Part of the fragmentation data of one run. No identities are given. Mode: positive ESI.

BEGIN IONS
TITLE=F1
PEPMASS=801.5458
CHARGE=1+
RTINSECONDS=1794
184.005 161
184.984 15
203.045 66
219.099 999
219.893 14
482.343 14
504.182 19
560.202 42
580.405 45
581.414 37
606.590 10
607.542 10
615.768 14
616.497 33
620.416 49
621.429 43
628.572 10
672.495 12
727.791 13
728.438 84
764.617 10
765.557 21
782.596 85
783.669 180
784.511 317
801.550 17
END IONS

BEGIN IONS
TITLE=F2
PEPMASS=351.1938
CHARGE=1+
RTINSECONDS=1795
121.046 17
151.115 10
163.074 11
165.134 11
225.137 85
235.123 11
239.052 85
251.007 13
253.246 12
267.233 21
277.113 36
281.125 328
293.139 25
295.134 999
305.312 26
307.209 27
309.273 17
315.293 37
323.314 21
333.224 360
334.248 39
335.188 35
END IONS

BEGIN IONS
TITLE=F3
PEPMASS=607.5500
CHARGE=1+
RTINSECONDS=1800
137.085 13
237.131 15
247.212 20
248.228 23
249.175 15
265.206 88
266.206 88
267.219 72
268.303 45
269.227 13
281.082 19
298.275 999
299.270 16
321.224 23
322.242 28
323.288 18
337.180 47
341.298 12
342.260 31
343.304 14
495.338 13
532.552 17
533.513 31
547.550 25
551.348 156
552.425 29
589.435 44
590.500 275
END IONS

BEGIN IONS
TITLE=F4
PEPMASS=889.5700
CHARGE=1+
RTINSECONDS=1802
265.085 35
282.984 272
283.960 112
285.037 46
341.228 41
345.354 50
487.592 38
505.334 235
583.495 29
604.474 32
605.573 79
606.618 80
607.626 171
627.646 153
628.726 208
629.564 999
647.602 33
704.718 42
774.586 28
775.606 34
818.350 30
829.662 33
853.667 41
854.751 38
865.052 55
871.674 349
872.775 45
881.289 28
END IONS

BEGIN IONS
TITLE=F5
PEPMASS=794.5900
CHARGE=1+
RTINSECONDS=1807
183.980 705
387.233 71
390.292 93
408.323 201
418.334 94
434.344 53
436.399 226
457.253 86
459.259 49
495.487 95
500.348 48
521.466 146
523.466 297
528.351 60
535.482 46
549.508 150
551.592 55
606.575 110
607.568 614
608.560 308
609.583 999
653.588 250
654.486 85
699.352 46
735.530 93
759.512 93
776.514 490
777.579 171
END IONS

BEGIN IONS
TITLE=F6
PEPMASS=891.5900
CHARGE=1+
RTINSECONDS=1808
505.250 202
506.298 52
507.309 72
539.512 56
582.335 29
590.617 40
605.489 35
609.659 71
611.388 45
629.678 42
630.700 44
631.595 348
632.583 32
649.682 32
684.786 43
705.705 47
706.617 999
804.574 46
811.406 30
832.579 28
855.621 44
856.552 47
861.229 34
862.670 134
863.663 31
873.010 43
873.720 536
874.863 93
END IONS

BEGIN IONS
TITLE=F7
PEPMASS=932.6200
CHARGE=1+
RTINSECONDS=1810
255.203 100
286.991 639
287.923 124
468.532 105
558.538 93
588.437 98
618.445 107
639.592 94
665.760 74
667.632 72
671.684 110
672.741 184
690.939 82
733.803 78
736.772 130
764.329 74
776.693 97
782.739 76
818.697 93
844.520 71
870.738 155
876.668 102
886.736 239
888.689 75
895.425 83
897.832 238
914.667 999
915.833 229
END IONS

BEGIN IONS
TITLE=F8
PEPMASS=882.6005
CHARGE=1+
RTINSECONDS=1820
184.166 112
282.975 258
287.089 81
570.541 46
600.591 250
601.412 68
610.565 65
621.567 268
622.519 999
623.547 149
627.763 69
671.725 63
683.705 89
697.658 135
741.668 83
746.968 50
781.417 84
784.609 116
795.552 399
819.278 48
820.666 45
824.635 45
838.879 59
846.447 146
847.435 97
864.475 533
865.360 307
870.340 58
END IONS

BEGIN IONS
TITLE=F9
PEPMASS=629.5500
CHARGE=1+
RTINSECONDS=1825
145.032 19
159.100 17
161.076 14
163.092 26
173.071 18
175.084 19
187.104 14
189.206 19
201.100 20
203.138 28
205.137 18
267.221 39
269.188 21
270.151 26
271.269 82
289.193 62
327.287 29
339.349 19
341.296 999
342.285 342
343.278 168
345.248 213
395.308 20
555.515 31
573.449 28
611.394 54
612.404 19
629.558 211
END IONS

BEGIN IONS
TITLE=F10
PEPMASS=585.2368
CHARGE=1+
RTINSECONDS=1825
92.062 177
95.085 223
160.810 140
196.961 163
199.132 276
297.169 251
298.309 999
311.291 477
334.859 168
340.004 229
374.209 322
566.438 446
END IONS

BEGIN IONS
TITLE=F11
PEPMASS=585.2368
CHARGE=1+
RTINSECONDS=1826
199.056 15
203.185 10
211.120 170
269.138 24
270.307 10
279.292 13
297.117 38
298.230 73
299.174 30
311.289 48
312.267 18
316.333 12
325.256 20
339.945 132
374.264 16
473.361 12
511.468 11
528.369 31
529.322 110
540.595 11
549.458 15
566.518 115
568.053 999
576.658 14
END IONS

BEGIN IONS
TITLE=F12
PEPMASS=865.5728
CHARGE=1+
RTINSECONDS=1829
184.029 28
463.201 29
473.516 43
481.306 27
505.255 30
509.230 49
527.315 28
571.485 29
583.816 28
605.709 63
606.540 34
647.497 31
652.565 49
653.656 26
654.575 170
679.690 153
680.612 999
681.401 48
695.506 72
728.165 25
778.569 214
805.586 43
819.417 30
821.671 42
830.592 52
836.705 41
847.631 383
848.692 100
END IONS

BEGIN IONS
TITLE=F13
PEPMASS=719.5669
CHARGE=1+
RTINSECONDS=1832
184.008 938
185.033 32
362.308 25
380.231 34
381.293 26
463.331 66
465.325 160
497.306 16
578.638 25
593.545 13
621.627 14
642.614 15
683.651 12
701.566 999
702.592 34
END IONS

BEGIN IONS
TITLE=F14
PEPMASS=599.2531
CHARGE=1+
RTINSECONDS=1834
203.148 14
225.163 316
269.199 33
313.233 460
339.983 180
343.333 12
543.347 53
580.601 39
582.135 999
END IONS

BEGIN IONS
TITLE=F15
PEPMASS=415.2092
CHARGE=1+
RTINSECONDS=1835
91.033 31
117.104 15
119.042 999
126.984 71
132.988 54
143.078 30
144.978 11
151.023 17
171.098 125
172.090 18
217.081 12
247.080 30
259.134 17
270.252 192
271.248 45
277.053 74
279.102 26
295.082 252
298.296 110
299.292 26
359.169 21
397.171 81
END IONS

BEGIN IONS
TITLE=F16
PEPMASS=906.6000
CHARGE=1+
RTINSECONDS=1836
184.098 70
283.250 82
299.253 81
383.217 64
593.520 75
605.654 76
607.585 105
626.650 64
635.642 68
645.499 248
646.567 669
647.387 122
663.465 68
671.389 75
720.970 89
733.680 66
765.630 127
769.722 112
777.432 64
791.523 86
819.621 63
821.608 125
833.832 75
862.544 180
870.753 154
871.722 94
888.690 999
889.733 309
END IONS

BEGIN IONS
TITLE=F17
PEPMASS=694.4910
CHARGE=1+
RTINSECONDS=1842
104.851 21
174.002 20
184.072 999
185.076 110
186.077 50
237.917 23
262.252 54
265.290 24
279.186 20
289.946 22
323.245 23
495.263 85
551.328 118
607.389 52
685.486 24
END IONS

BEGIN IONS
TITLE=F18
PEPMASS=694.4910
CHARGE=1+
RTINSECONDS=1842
184.008 173
185.113 30
186.152 16
301.332 20
309.302 31
311.232 23
319.324 47
337.352 125
355.359 20
438.324 13
509.450 22
514.465 82
516.596 17
524.567 13
532.529 40
553.564 18
580.367 12
582.373 41
596.399 16
605.852 13
607.392 999
608.201 22
636.365 15
638.459 227
659.561 31
666.538 24
676.546 239
677.529 76
END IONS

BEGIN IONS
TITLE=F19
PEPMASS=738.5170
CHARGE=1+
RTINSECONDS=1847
104.107 19
109.100 12
121.101 20
132.137 552
155.009 46
156.012 13
182.167 13
184.072 999
185.076 135
186.076 64
211.036 13
218.100 31
258.904 11
266.280 15
270.215 13
291.943 12
317.194 11
364.260 19
409.664 12
436.876 11
666.888 13
679.274 13
709.610 15
END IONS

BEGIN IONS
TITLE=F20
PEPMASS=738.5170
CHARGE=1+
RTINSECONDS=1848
155.017 48
183.992 925
185.043 176
186.108 60
264.240 51
265.188 112
266.225 53
303.301 46
361.438 46
364.260 361
375.182 670
378.334 145
401.261 47
475.422 63
498.398 48
597.546 731
598.370 48
602.593 62
603.609 139
679.524 62
682.484 114
694.544 46
695.568 60
702.783 73
703.682 65
720.524 999
721.435 265
729.370 65
END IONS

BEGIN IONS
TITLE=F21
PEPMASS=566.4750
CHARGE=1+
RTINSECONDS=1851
271.297 18
272.300 30
279.190 13
295.147 160
298.278 878
299.208 29
316.304 163
356.285 88
425.245 16
440.436 28
509.418 16
510.340 69
511.272 26
528.414 27
530.469 59
531.361 20
548.484 999
549.437 149
550.177 15
END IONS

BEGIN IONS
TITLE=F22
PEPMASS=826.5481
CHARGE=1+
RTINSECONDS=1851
91.054 10
95.085 23
102.054 38
104.107 11
109.101 14
115.075 12
119.085 19
120.966 13
124.999 15
132.138 188
133.101 16
184.073 999
185.076 40
203.178 22
222.013 53
269.225 13
341.303 140
627.531 73
END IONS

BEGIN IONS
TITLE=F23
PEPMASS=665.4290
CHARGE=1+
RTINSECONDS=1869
443.299 46
499.358 31
553.348 41
591.418 119
609.403 503
610.104 20
647.465 999
648.090 55
END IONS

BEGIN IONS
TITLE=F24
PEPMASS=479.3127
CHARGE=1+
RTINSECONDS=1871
95.085 13
97.101 12
151.149 9
152.051 8
184.072 14
211.113 9
226.251 66
227.255 14
256.266 12
267.173 25
310.303 10
342.148 9
349.178 15
351.084 9
367.108 309
367.188 346
409.874 9
423.170 335
423.256 67
479.313 999
END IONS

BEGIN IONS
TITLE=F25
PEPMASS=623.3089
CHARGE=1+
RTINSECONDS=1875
184.086 12
249.240 20
267.261 345
322.012 175
339.363 10
357.037 39
511.328 102
566.492 22
567.359 999
567.983 42
604.826 21
606.263 648
END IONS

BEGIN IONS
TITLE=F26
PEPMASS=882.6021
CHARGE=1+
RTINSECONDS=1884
128.927 50
184.073 999
210.764 51
231.767 44
258.949 44
283.017 357
284.021 66
286.988 77
355.346 62
369.190 44
516.258 54
522.332 51
570.726 45
600.499 51
651.481 49
652.512 58
741.555 50
752.678 51
795.480 131
882.592 292
END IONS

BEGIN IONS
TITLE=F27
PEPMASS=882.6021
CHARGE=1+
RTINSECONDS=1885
184.089 63
283.031 162
287.035 60
557.543 51
598.317 46
600.594 117
621.461 210
622.568 999
623.578 128
627.651 72
640.709 64
683.804 58
697.387 101
704.673 47
723.632 89
752.775 44
778.665 45
779.685 71
795.601 271
796.532 96
822.520 60
823.608 95
836.707 50
846.837 85
847.643 73
857.289 79
864.564 753
865.612 145
END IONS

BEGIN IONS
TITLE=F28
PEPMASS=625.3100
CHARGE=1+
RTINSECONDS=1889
203.199 14
249.215 17
267.214 257
268.211 92
269.194 129
322.061 55
323.085 56
323.959 114
337.277 19
339.269 510
340.276 17
341.264 191
343.320 20
393.351 17
512.323 19
513.271 40
515.398 22
533.454 35
564.331 13
565.587 15
567.480 41
568.375 272
569.355 591
578.526 16
579.526 17
606.692 57
608.135 999
608.847 29
END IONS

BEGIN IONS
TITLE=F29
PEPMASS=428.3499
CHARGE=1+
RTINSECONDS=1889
123.062 39
141.064 37
185.195 58
233.146 21
243.030 200
269.168 32
270.267 139
285.160 26
286.280 23
288.285 720
298.089 138
299.107 981
309.267 128
311.297 472
313.370 24
316.287 116
318.908 107
341.014 159
352.741 35
353.660 60
355.213 999
371.259 21
372.236 98
392.344 54
400.372 29
409.381 103
410.407 488
411.317 368
END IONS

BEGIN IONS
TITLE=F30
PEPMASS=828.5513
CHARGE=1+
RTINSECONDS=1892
184.032 554
185.109 12
223.928 21
508.290 34
627.620 50
628.577 109
629.582 999
630.651 14
643.599 292
648.542 17
666.644 25
687.549 21
726.599 14
727.678 23
730.652 16
741.547 28
748.442 15
768.562 15
769.644 15
792.709 16
809.703 27
810.617 256
811.538 33
828.556 17
END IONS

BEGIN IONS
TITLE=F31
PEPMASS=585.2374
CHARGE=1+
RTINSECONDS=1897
211.126 56
297.205 15
298.276 18
340.077 51
341.319 24
473.233 94
528.368 21
529.347 999
549.449 12
566.634 38
568.049 312
568.693 12
END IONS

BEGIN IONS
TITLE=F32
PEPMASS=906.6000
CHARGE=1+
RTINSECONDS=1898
184.127 73
283.090 101
475.328 69
604.605 68
605.709 78
606.720 110
622.140 74
624.785 207
645.626 183
646.557 907
648.640 135
650.592 195
664.638 108
765.987 101
770.628 69
819.621 129
821.688 220
832.818 79
847.656 94
849.863 109
860.605 83
870.642 204
871.862 124
886.715 121
888.635 999
889.624 610
897.688 71
906.608 763
END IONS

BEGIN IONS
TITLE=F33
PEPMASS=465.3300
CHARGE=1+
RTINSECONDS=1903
105.025 18
117.018 60
118.021 15
119.023 17
145.028 175
146.016 82
147.013 40
167.059 50
168.122 25
193.061 163
194.045 150
249.121 789
250.123 999
255.244 16
327.135 103
328.159 232
345.289 16
353.189 20
381.299 16
395.364 14
408.279 27
409.260 211
419.389 22
429.366 27
437.333 15
446.742 15
447.363 256
448.398 42
END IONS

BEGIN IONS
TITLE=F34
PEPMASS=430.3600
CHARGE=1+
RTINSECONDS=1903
98.984 332
127.947 12
133.064 12
149.044 20
162.010 12
171.136 25
202.181 12
208.952 80
210.950 41
258.928 10
264.288 12
298.311 42
301.212 14
311.293 999
328.268 18
330.885 13
342.017 33
345.864 11
354.385 11
359.025 19
360.026 70
368.315 12
398.101 12
412.023 14
412.364 16
413.072 18
END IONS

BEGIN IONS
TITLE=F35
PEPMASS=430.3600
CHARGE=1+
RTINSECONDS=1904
171.040 19
243.062 21
244.053 46
245.141 25
280.112 12
298.301 61
299.351 75
300.250 182
301.150 200
311.280 999
312.230 30
313.298 12
318.886 85
319.978 12
320.891 158
328.276 14
340.980 36
341.998 83
343.005 29
355.020 53
356.150 235
357.149 381
374.268 25
385.404 14
394.296 18
412.359 143
413.225 186
430.364 92
END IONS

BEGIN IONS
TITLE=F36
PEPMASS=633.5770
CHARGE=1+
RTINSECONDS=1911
137.054 24
149.030 24
184.057 37
193.180 23
249.193 33
265.209 45
267.234 177
275.270 89
293.245 535
294.285 64
321.348 42
331.277 25
341.307 37
342.364 49
343.250 28
347.388 26
349.282 250
350.320 28
559.545 119
560.498 27
573.406 105
577.394 147
578.491 40
601.443 85
615.502 181
616.438 268
617.420 59
633.586 999
END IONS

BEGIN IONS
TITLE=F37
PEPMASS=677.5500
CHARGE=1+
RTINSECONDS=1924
184.055 999
185.014 301
186.022 131
617.547 13
621.487 58
659.560 181
660.555 18
END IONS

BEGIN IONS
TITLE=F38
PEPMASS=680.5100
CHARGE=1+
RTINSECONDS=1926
183.994 999
184.993 305
186.013 127
262.147 11
500.489 18
568.330 10
623.453 13
624.400 93
662.387 30
END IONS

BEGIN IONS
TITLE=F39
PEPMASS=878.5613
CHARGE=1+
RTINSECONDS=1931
183.999 999
518.509 11
536.493 158
550.368 38
554.534 24
568.324 44
577.551 31
578.644 33
579.624 42
603.524 12
605.609 38
627.673 12
693.691 19
698.651 20
716.590 11
791.405 18
819.612 17
860.651 630
861.827 31
END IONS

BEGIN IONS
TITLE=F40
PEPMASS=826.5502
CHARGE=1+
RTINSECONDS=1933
91.054 15
95.085 38
97.101 13
102.055 52
104.107 12
105.069 12
109.101 29
117.069 11
119.085 26
120.965 26
121.101 10
123.116 12
124.036 24
124.999 17
133.100 24
146.980 13
184.072 999
185.076 32
203.179 23
207.996 18
222.013 135
269.225 15
341.303 188
395.314 13
605.548 50
627.531 118
643.464 17
END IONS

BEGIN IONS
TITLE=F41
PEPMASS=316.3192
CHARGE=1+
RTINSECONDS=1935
163.101 34
166.161 40
174.176 33
175.215 35
188.221 38
200.061 33
210.205 48
228.280 37
232.052 48
256.218 54
260.245 107
270.224 519
288.252 38
298.349 999
299.355 124
END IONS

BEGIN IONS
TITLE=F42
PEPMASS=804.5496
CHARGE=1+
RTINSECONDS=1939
184.006 280
605.570 999
606.284 34
619.573 126
785.626 13
786.623 45
END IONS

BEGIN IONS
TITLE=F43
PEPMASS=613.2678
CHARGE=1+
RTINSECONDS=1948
221.145 13
239.187 436
339.981 164
594.887 23
596.206 999
END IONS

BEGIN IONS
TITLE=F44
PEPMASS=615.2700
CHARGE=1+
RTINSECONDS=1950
239.186 284
240.211 105
241.192 97
327.398 14
340.020 40
341.217 85
341.967 105
559.453 21
579.361 12
596.362 25
597.613 218
598.276 999
607.020 30
END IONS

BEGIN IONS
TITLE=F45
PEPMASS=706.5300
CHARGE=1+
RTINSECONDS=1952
184.002 999
185.006 206
186.024 78
331.295 24
339.980 128
349.321 74
482.161 12
496.211 21
510.219 20
524.073 31
538.170 29
552.172 32
566.169 28
580.217 37
594.261 30
608.243 34
622.271 25
636.291 26
650.398 58
688.521 25
END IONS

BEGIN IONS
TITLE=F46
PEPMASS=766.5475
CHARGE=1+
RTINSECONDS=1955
184.016 999
184.846 38
341.361 21
364.241 55
375.321 34
377.277 68
390.263 26
403.270 145
406.382 40
495.400 30
526.279 18
581.645 48
583.391 45
607.603 32
624.618 17
625.544 761
626.484 26
629.564 26
662.553 17
668.512 49
679.537 21
705.566 27
706.497 53
707.508 56
723.522 33
730.581 21
748.548 354
749.539 175
END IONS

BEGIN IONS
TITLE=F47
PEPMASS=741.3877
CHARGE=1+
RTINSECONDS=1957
184.011 127
185.010 32
211.063 18
265.207 44
266.253 19
303.300 41
304.322 33
365.346 31
377.257 32
378.305 46
403.272 43
419.324 18
421.341 22
457.344 23
475.381 29
476.305 23
600.581 105
604.684 46
605.520 87
617.521 152
643.615 25
678.457 18
682.499 52
705.514 21
706.343 54
722.884 67
724.222 999
725.035 31
END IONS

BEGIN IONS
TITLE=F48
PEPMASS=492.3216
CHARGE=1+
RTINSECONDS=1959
252.205 22
254.269 73
264.331 20
280.329 18
286.243 15
435.375 12
436.277 104
437.193 133
445.283 43
446.271 39
447.326 17
455.374 13
456.444 14
473.466 23
474.475 999
475.342 373
END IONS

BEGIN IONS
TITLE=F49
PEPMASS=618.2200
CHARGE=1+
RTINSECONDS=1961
241.250 70
259.257 67
265.249 92
277.303 65
279.158 150
280.223 170
283.328 71
298.281 57
308.289 78
333.276 111
339.326 65
341.367 999
342.279 253
342.975 113
347.287 65
477.307 107
543.444 77
558.436 151
561.430 200
562.494 726
571.491 59
573.568 84
574.451 74
582.597 96
599.514 413
600.483 739
601.362 646
608.972 119
END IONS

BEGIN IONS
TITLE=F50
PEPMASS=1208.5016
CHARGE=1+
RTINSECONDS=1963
586.369 401
666.576 511
690.582 710
731.527 696
748.650 199
804.909 205
864.576 215
880.810 328
884.147 239
899.752 315
949.575 449
1005.800 543
1025.739 151
1060.951 274
1069.673 530
1104.589 156
1107.546 227
1119.672 195
1121.944 381
1138.354 341
1145.876 177
1148.762 339
1152.997 337
1173.016 155
1184.428 229
1189.945 999
1190.883 494
1199.886 729
END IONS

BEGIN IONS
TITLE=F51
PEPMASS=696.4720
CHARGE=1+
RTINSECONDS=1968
93.070 11
95.085 10
109.100 10
135.115 17
184.072 103
185.076 15
186.077 18
250.251 163
262.251 999
264.267 30
272.256 30
280.262 72
486.995 10
504.475 13
516.473 82
518.492 48
534.488 23
584.321 26
640.379 17
END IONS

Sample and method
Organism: Homo sapiens
Instrument: LTQ Orbitrap Velos
Preparation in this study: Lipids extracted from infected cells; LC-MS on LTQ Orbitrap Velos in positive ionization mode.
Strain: 2B4
Dose: MOI 5
Method: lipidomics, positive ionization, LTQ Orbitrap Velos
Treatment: icSARS-CoV delta ORF6 mutant infection
Material: cells
Time: 36 h post-infection
Project: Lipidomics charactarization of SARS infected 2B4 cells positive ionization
